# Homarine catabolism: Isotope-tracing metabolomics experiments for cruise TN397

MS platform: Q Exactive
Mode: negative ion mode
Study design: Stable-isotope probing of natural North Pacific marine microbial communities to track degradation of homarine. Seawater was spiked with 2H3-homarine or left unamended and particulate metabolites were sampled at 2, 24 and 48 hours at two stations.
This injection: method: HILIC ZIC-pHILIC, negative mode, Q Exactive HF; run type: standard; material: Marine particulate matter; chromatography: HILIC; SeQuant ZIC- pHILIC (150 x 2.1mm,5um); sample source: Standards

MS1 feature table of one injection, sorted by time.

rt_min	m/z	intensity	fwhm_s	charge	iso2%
16.73	123.0303	5.5e4	35	-	-
16.73	108.0323	5.0e4	22	-	-
16.73	100.9982	4.3e4	15	-	-
16.75	96.0444	7.5e4	94	-	-
16.75	94.9632	7.1e4	116	-	-
16.76	213.0889	6.8e4	35	-	-
16.76	211.0737	6.1e4	13	-	-
16.78	131.0817	6.4e4	18	-	-
16.78	92.0260	5.7e4	5	-	-
16.78	243.1000	5.4e4	40	-	-
16.81	94.9939	5.1e4	6	-	-
16.84	114.0551	5.9e4	36	-	-
16.84	177.0413	5.3e4	39	-	-
16.86	167.0569	7.4e4	9	-	-
16.86	115.0027	4.6e4	10	-	-
16.87	61.0270	1.2e5	17	-	-
16.89	172.0704	5.1e4	9	-	-
16.90	119.0479	4.5e4	11	-	-
16.92	255.1003	5.9e4	8	-	-
16.92	149.0825	4.2e4	10	-	-
16.92	99.0554	4.1e4	10	-	-
16.93	99.9247	1.0e5	65	-	-
16.93	131.0435	6.0e4	37	-	-
16.93	191.0193	4.7e4	17	-	-
16.96	194.9056	1.5e5	101	-	-
16.96	144.9911	4.2e4	16	-	-
16.99	94.9939	4.9e4	6	-	-
17.01	135.0384	4.4e4	12	-	-
17.03	214.0806	1.0e5	29	-	-
17.03	85.0032	5.0e4	7	-	-
17.04	143.9149	6.1e4	27	-	-
17.04	199.1701	5.7e4	8	-	-
17.06	222.9298	5.7e4	12	-	-
17.06	127.0391	5.5e4	11	-	-
17.06	162.0303	5.4e4	46	-	-
17.06	99.0440	4.7e4	17	-	-
17.07	255.1001	4.7e4	7	-	-
17.07	227.1051	4.4e4	8	-	-
17.09	91.0390	5.4e4	23	-	-
17.09	187.0734	5.3e4	17	-	-
